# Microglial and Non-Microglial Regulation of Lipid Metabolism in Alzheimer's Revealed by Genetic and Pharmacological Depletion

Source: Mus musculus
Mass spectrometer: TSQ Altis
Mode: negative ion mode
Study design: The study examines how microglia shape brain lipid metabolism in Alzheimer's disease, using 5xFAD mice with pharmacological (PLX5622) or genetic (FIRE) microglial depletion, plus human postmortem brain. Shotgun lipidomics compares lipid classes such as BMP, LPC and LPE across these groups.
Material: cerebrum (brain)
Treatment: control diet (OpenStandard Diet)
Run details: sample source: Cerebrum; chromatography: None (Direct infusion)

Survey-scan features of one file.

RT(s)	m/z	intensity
18	875.7	5.6e4
18	976.5	5.3e4
18	721.2	5.3e4
18	812.2	5.2e4
18	913.7	4.5e4
18	962.9	4.4e4
18	778.5	1.3e5
18	619.9	1.1e5
18	616.5	1.0e5
18	775.4	9.0e4
18	615.4	8.5e4
18	704.6	7.7e4
18	646.4	7.5e4
18	655.0	7.2e4
18	777.6	7.0e4
18	940.9	5.0e4
18	830.0	4.9e4
18	966.4	4.2e4
18	901.5	3.9e4
19	694.2	9.2e4
19	864.6	8.6e4
19	808.7	8.6e4
19	725.0	8.4e4
19	652.7	7.7e4
19	700.7	7.5e4
19	636.1	7.3e4
19	741.9	6.8e4
19	739.8	6.8e4
19	786.8	6.4e4
19	919.3	6.2e4
19	676.5	6.1e4
19	963.2	5.7e4
19	982.4	5.6e4
19	784.8	5.1e4
19	915.8	5.0e4
19	970.7	4.9e4
19	890.1	4.7e4
19	994.4	4.6e4
19	909.3	4.1e4
20	607.9	1.0e5
